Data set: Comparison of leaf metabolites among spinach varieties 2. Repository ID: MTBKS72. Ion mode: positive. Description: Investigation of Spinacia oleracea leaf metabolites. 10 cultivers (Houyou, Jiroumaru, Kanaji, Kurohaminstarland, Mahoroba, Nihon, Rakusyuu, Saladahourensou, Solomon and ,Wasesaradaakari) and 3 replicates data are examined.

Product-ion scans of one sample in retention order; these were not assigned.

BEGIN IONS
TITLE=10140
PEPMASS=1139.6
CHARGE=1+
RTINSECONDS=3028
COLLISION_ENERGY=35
1081.6 100
1121.6 38
1010.6 4
1111.7 3
1053.6 3
1082.6 2
END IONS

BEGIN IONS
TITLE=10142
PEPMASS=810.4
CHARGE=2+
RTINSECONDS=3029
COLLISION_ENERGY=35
736.4 100
680.1 84
737.1 82
1164.5 28
787.9 22
722.7 21
666.0 18
1165.5 17
1065.4 16
788.7 15
1221.5 14
793.8 10
680.9 10
1066.5 9
727.6 8
994.6 7
1222.6 5
792.9 4
308.2 4
538.3 4
1358.7 4
456.4 4
END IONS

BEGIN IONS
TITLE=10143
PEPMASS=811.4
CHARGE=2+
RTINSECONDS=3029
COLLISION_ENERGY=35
736.7 100
680.1 55
737.5 30
788.3 23
1165.6 16
1164.6 14
681.0 13
722.8 13
666.3 11
801.8 8
793.6 8
1066.4 7
789.2 7
1222.7 7
1221.6 6
794.6 5
995.5 5
1065.5 5
728.5 4
1166.6 4
723.6 4
802.4 3
END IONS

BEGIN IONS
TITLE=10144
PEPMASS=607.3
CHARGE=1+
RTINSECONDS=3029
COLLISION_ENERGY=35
547.3 100
548.3 16
575.4 6
579.3 3
395.2 3
END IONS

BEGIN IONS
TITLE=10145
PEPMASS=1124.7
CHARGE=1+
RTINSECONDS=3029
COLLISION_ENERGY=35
1066.6 100
1065.6 83
1106.7 23
1105.7 19
995.6 7
994.6 7
1038.7 4
1096.6 3
1095.6 3
864.6 2
1037.6 2
1067.8 2
863.5 2
END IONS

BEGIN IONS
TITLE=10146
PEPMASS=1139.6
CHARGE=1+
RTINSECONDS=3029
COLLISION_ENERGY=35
1081.6 100
1121.6 37
1010.6 4
1111.7 3
1053.6 2
END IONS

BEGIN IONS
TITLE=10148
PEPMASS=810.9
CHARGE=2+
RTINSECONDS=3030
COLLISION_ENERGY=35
736.4 100
680.1 73
737.0 59
1164.5 26
666.1 18
787.9 18
1165.6 13
788.5 13
722.4 12
1065.5 12
793.3 11
1221.6 10
723.1 9
994.4 7
727.7 6
1066.5 6
681.0 6
1222.5 6
801.7 5
308.2 5
794.0 4
456.3 3
END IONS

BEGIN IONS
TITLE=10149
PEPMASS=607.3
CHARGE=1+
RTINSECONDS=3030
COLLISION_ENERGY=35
547.3 100
548.4 19
575.3 6
579.4 3
395.3 3
END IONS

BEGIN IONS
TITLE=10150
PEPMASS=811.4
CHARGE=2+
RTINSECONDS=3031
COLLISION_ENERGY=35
736.7 100
680.1 52
737.5 22
788.2 18
722.7 15
1164.6 13
666.1 13
1165.6 11
681.0 11
793.2 7
801.8 7
1065.5 6
1222.5 6
1221.5 5
794.1 5
789.0 5
1166.6 5
727.8 4
1066.5 4
802.6 3
456.2 3
995.5 3
END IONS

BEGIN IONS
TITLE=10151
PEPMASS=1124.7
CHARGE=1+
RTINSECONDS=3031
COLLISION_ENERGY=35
1066.6 100
1065.6 85
1106.7 26
1105.7 20
994.6 8
995.5 7
1096.6 5
1038.6 4
1037.6 4
1095.6 4
863.5 2
END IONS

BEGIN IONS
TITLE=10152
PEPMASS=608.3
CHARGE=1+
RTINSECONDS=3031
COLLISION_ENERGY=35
547.3 100
548.4 45
575.3 7
549.5 4
579.4 3
576.3 3
END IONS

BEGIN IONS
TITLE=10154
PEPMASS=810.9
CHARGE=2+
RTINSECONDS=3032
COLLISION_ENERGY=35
736.4 100
680.1 77
737.0 70
788.2 27
1164.6 23
722.6 22
666.2 19
1165.6 13
1065.5 12
793.2 11
1221.5 10
727.7 8
794.1 7
1066.5 7
801.7 6
1222.6 6
994.5 6
680.9 6
308.2 4
789.0 4
723.5 3
456.3 3
END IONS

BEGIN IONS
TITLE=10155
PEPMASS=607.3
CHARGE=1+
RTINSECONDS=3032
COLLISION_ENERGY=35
547.4 100
548.5 18
575.3 6
579.4 2
END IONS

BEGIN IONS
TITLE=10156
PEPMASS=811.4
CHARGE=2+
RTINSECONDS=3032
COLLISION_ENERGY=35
736.7 100
680.2 49
737.5 19
788.5 14
1164.5 14
1165.6 12
722.8 12
666.6 10
801.8 9
681.1 9
1065.5 8
787.9 7
665.9 6
793.3 6
1221.5 6
794.1 5
1222.6 5
723.6 5
1166.6 5
727.7 4
994.4 4
728.6 4
END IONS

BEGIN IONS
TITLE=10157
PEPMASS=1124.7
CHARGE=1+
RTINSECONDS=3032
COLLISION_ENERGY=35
1065.8 100
1066.7 90
1106.7 27
1105.7 21
995.7 7
994.6 7
1038.6 5
1037.6 4
1096.8 4
1095.7 3
863.6 2
1067.7 2
1062.8 2
END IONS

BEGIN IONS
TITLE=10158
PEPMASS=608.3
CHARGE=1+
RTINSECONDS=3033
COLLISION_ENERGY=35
547.4 100
548.3 44
575.3 5
549.3 3
579.4 3
576.4 3
END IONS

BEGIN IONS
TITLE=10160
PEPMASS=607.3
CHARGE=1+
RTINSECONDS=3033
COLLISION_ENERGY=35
547.3 100
548.3 17
575.3 6
579.4 3
END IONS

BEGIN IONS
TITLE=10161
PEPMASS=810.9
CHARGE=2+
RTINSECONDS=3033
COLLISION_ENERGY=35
736.4 100
737.0 81
679.8 51
680.5 39
788.1 31
1164.5 28
666.1 23
722.7 20
1165.6 15
1221.6 14
1065.5 13
793.7 11
994.4 8
1222.7 7
1066.5 7
801.6 7
792.8 6
728.0 5
308.3 5
789.1 4
538.4 4
727.3 3
END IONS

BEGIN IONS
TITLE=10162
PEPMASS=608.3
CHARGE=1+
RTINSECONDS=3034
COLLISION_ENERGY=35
547.4 100
548.4 42
575.3 6
576.3 3
549.4 3
579.4 3
END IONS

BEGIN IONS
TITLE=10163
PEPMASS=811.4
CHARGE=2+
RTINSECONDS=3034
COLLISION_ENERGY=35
736.7 100
680.2 52
737.5 20
788.3 18
1165.6 15
666.2 13
1164.5 13
793.5 10
722.7 10
681.0 8
1222.6 6
1065.4 5
1066.4 5
723.5 4
801.7 4
994.5 4
1221.6 4
1166.6 3
308.2 3
728.0 3
789.1 3
456.3 3
END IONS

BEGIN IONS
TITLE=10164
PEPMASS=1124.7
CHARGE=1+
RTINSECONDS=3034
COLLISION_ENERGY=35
1066.7 100
1065.7 43
1106.8 28
1105.7 8
995.7 7
1038.7 4
1096.7 4
994.6 3
864.5 3
1067.5 2
END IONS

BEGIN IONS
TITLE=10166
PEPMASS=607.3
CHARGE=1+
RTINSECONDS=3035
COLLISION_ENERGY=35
547.4 100
548.3 20
575.3 7
579.4 2
END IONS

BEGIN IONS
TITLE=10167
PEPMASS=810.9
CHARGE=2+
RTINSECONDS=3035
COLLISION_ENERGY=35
736.6 100
680.1 51
788.1 19
1164.5 16
666.1 14
722.6 12
737.4 11
793.7 9
1221.6 9
1165.5 9
1065.5 8
680.9 7
994.5 5
1222.7 5
1066.4 4
788.9 4
727.6 4
792.9 3
728.5 3
801.6 3
1166.5 2
308.3 2
END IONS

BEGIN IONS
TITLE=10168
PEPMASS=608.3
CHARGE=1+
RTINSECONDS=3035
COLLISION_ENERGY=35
547.3 100
548.3 47
575.3 6
549.4 4
576.3 3
579.4 3
END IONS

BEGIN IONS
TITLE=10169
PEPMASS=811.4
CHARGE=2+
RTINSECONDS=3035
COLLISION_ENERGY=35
736.7 100
680.1 49
737.5 18
722.8 17
1164.5 14
788.6 13
666.1 12
1165.5 11
681.0 9
801.8 8
787.8 8
1221.6 7
1065.5 7
793.3 6
1222.6 6
794.1 5
727.6 5
1166.5 4
994.4 4
1066.5 4
723.7 3
666.9 3
END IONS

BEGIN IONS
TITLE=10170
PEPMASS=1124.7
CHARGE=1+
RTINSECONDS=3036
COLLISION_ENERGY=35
1066.6 100
1065.7 59
1106.7 26
1105.7 16
995.7 7
1038.7 5
994.6 5
1096.7 3
1037.7 2
1095.7 2
END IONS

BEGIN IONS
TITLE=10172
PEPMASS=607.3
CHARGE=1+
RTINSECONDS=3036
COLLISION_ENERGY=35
547.4 100
548.3 16
575.3 6
579.4 2
END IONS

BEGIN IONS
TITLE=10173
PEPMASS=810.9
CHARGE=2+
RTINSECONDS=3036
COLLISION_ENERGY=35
736.6 100
680.1 39
788.2 22
1164.6 17
666.0 14
1165.6 10
722.7 8
1221.6 8
737.5 7
1065.5 7
728.0 7
793.7 6
681.0 5
994.5 4
801.9 4
1222.7 3
1066.6 3
792.8 3
308.1 2
671.3 2
END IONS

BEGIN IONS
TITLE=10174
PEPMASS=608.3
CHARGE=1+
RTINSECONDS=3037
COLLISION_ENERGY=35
547.4 100
548.3 45
575.3 6
549.4 3
576.3 3
579.4 2
END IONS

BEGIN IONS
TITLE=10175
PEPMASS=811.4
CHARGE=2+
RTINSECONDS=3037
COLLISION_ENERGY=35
737.0 100
680.3 52
736.3 23
788.3 20
1165.6 16
666.2 13
722.8 11
1164.6 9
793.6 8
789.0 6
1166.6 6
1222.6 6
728.2 6
1066.6 6
1065.6 5
1221.6 5
667.1 4
681.5 4
801.9 4
738.1 4
802.6 3
995.4 3
END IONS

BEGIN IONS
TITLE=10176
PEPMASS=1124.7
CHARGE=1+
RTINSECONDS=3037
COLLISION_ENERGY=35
1066.7 100
1065.7 72
1106.7 23
1105.7 15
995.6 6
994.5 4
1038.7 3
1096.7 3
1037.8 3
864.6 2
1095.7 2
END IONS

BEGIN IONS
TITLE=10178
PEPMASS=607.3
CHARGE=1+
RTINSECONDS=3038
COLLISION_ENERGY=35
547.4 100
548.3 20
575.3 7
579.4 2
END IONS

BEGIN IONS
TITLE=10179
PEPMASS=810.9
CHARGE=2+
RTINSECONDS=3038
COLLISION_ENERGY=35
736.6 100
680.1 48
788.1 18
1164.5 17
722.6 15
666.1 11
737.5 9
1165.6 8
1065.5 7
1221.6 7
793.2 7
801.8 6
727.7 5
994.5 4
1222.6 4
680.9 3
789.1 3
1066.5 3
1166.6 2
794.1 2
END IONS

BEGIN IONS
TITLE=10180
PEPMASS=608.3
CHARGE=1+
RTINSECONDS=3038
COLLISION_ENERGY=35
547.4 100
548.3 48
575.3 5
549.4 4
579.3 3
576.3 3
473.3 2
END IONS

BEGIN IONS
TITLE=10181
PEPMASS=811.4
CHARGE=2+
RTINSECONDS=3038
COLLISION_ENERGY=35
737.1 100
680.2 59
736.4 35
788.3 19
1165.6 16
1164.6 15
722.7 11
681.1 11
666.3 10
793.8 9
1066.5 7
728.0 7
1222.8 7
789.2 6
1065.5 6
801.8 6
1221.6 5
737.9 5
1166.6 4
994.5 4
723.6 4
1223.7 4
END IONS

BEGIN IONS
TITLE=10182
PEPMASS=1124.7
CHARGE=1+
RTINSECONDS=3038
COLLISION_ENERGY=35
1066.6 100
1065.7 50
1106.7 23
1105.9 11
995.6 8
1096.6 4
994.6 3
1038.7 3
1067.7 3
1062.8 2
863.5 2
END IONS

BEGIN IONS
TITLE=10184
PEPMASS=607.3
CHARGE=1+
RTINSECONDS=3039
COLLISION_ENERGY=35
547.4 100
548.4 17
575.3 6
579.4 3
END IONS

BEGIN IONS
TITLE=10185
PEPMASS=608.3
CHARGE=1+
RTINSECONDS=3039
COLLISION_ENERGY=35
547.4 100
548.4 51
575.3 6
549.4 4
576.3 3
579.4 2
END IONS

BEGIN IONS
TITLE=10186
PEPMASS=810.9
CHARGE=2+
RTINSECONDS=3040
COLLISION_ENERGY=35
736.6 100
679.8 30
680.5 23
788.1 19
1164.6 14
1165.6 11
1065.5 9
737.5 9
665.8 9
722.6 9
1221.6 8
727.8 7
793.2 6
666.5 6
794.1 5
801.6 5
994.4 4
995.5 4
1066.5 4
1222.5 3
671.6 3
439.1 3
END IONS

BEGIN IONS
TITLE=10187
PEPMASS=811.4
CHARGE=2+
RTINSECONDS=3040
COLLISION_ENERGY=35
736.7 100
680.2 53
737.5 23
788.3 20
1165.6 16
666.2 13
1164.5 13
722.8 11
681.0 10
794.2 7
1221.6 6
1222.6 6
801.8 6
1066.5 6
793.2 5
788.9 5
1166.5 4
1065.5 4
723.6 4
727.7 4
994.4 3
995.5 3
END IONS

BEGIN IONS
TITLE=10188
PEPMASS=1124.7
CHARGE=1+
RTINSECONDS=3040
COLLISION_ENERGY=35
1066.6 100
1065.6 69
1106.7 25
1105.7 16
995.7 7
994.7 5
1038.6 4
1096.7 4
1095.8 3
1037.7 2
END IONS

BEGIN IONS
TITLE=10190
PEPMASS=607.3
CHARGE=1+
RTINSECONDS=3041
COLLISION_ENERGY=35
547.4 100
548.3 20
575.3 7
579.5 3
END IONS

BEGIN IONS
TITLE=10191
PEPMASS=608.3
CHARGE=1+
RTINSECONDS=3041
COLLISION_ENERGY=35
547.4 100
548.3 69
549.3 5
575.3 5
576.4 4
END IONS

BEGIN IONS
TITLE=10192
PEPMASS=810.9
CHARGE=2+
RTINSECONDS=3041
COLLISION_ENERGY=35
736.4 100
737.0 83
680.0 75
1164.5 24
788.1 21
722.6 20
666.1 16
1065.5 15
793.2 14
1165.6 13
1221.5 12
681.0 8
1222.6 8
994.4 8
1066.5 5
788.9 5
794.1 5
308.2 5
1166.6 4
538.4 4
728.0 3
456.2 3
END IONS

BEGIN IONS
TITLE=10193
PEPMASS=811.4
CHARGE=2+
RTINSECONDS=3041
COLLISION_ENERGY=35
736.8 100
680.2 50
737.5 32
788.3 17
681.0 16
666.2 14
1165.6 13
1164.6 13
793.8 11
722.9 11
789.0 9
1066.6 6
801.9 6
1065.6 5
1222.7 5
1166.7 4
1221.7 4
994.4 3
723.7 3
995.5 3
780.4 3
308.3 3
END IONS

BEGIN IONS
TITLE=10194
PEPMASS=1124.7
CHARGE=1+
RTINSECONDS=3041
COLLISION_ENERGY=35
1066.7 100
1065.7 88
1106.7 25
1105.7 21
994.6 8
995.6 7
1038.6 4
1095.7 4
1096.7 4
1037.7 3
898.6 2
END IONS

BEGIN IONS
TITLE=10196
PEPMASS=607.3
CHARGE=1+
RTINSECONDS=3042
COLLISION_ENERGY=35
547.4 100
548.4 20
575.4 5
579.3 3
END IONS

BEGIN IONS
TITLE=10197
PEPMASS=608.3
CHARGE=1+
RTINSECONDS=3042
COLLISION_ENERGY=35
547.4 100
548.3 60
575.3 6
549.3 4
576.3 4
579.3 3
END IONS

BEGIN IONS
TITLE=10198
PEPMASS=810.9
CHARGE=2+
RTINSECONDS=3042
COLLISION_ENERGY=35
736.6 100
680.5 29
679.8 24
788.1 20
1164.6 18
722.5 15
666.1 14
737.5 9
793.3 9
1165.6 9
1065.5 7
1221.5 7
994.4 6
1222.6 4
1066.5 4
794.0 4
801.8 4
728.0 3
789.0 2
308.2 2
END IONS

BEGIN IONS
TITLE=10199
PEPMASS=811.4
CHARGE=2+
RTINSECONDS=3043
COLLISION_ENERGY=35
736.9 100
680.2 31
680.9 14
1165.5 13
788.3 12
722.9 11
793.6 11
666.4 9
737.9 7
789.0 7
802.2 7
1222.6 6
1164.6 6
1066.5 5
681.5 4
1166.8 4
1065.5 4
723.7 3
728.1 3
1221.6 3
994.4 3
308.3 3
END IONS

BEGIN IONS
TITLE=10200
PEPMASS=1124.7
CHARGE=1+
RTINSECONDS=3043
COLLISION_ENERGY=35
1066.7 100
1065.7 33
1106.7 24
1105.7 8
995.6 7
1096.8 5
1038.7 4
994.5 3
END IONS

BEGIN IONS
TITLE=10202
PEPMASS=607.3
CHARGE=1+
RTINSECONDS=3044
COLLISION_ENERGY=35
547.4 100
548.3 20
575.3 6
579.4 3
515.3 2
END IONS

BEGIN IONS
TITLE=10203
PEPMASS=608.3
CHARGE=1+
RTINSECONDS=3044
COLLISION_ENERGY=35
547.4 100
548.4 53
575.3 7
549.3 4
576.3 3
579.3 2
END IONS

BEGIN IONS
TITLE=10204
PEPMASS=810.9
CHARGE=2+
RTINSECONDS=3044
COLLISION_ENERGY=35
736.6 100
679.9 32
680.5 24
1164.5 22
722.6 18
666.1 15
737.4 15
787.9 11
788.5 11
1065.5 10
1165.6 10
727.8 8
793.7 7
1222.7 5
1221.6 5
801.6 5
1066.6 4
994.5 4
792.9 3
538.1 3
456.3 3
308.2 2
END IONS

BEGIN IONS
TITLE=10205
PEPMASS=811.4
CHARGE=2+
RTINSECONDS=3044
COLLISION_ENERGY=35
736.7 100
680.2 56
737.5 24
788.2 18
1164.5 13
722.8 12
1165.6 12
666.5 10
681.1 10
1065.5 7
793.3 7
801.8 7
1221.6 6
794.1 6
728.0 6
1222.6 5
1066.4 5
665.8 5
723.6 5
789.0 5
1166.7 4
994.5 4
END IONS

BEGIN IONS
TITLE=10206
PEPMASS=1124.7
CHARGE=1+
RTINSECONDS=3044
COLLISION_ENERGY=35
1065.7 100
1066.7 99
1105.7 24
1106.7 24
994.6 8
995.7 7
1095.7 5
1038.7 4
1096.6 4
1037.7 4
863.5 3
864.5 2
END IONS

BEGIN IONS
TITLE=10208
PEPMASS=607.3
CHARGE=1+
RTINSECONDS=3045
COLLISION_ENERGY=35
547.3 100
548.3 18
575.4 6
579.3 3
473.3 2
END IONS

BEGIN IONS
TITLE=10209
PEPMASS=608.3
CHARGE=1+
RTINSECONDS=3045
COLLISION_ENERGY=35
547.4 100
548.4 46
575.3 6
549.4 4
576.3 3
579.4 3
END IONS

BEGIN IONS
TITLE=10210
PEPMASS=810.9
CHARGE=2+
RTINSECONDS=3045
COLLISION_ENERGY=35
736.6 100
680.1 51
788.1 21
1164.5 16
722.6 14
1165.5 13
665.9 11
737.4 11
1221.6 8
793.2 8
1065.5 7
994.5 6
681.0 5
666.6 5
727.8 5
794.1 4
1066.4 4
1222.7 4
801.6 3
308.3 3
789.1 3
626.4 3
END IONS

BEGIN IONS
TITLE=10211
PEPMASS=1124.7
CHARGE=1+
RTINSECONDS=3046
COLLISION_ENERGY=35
1066.6 100
1065.7 39
1106.7 20
1105.8 10
995.7 6
1096.8 4
994.7 3
1038.8 3
1067.5 2
END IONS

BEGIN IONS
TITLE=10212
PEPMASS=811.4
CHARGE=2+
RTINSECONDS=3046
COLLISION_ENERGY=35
736.8 100
680.2 46
788.5 29
737.5 24
722.7 15
1165.6 14
681.0 14
794.1 11
1164.6 11
666.3 11
1222.6 9
728.1 8
1066.5 6
801.9 5
793.3 5
1065.5 5
1166.5 4
1221.6 4
723.6 4
667.1 3
994.5 3
1067.5 3
END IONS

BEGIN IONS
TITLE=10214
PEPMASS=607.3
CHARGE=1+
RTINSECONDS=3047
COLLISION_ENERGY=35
547.3 100
548.3 19
575.4 6
579.4 3
END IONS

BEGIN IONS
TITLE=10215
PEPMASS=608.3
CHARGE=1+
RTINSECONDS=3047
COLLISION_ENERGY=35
547.3 100
548.3 50
575.3 6
549.4 4
576.4 4
579.4 3
END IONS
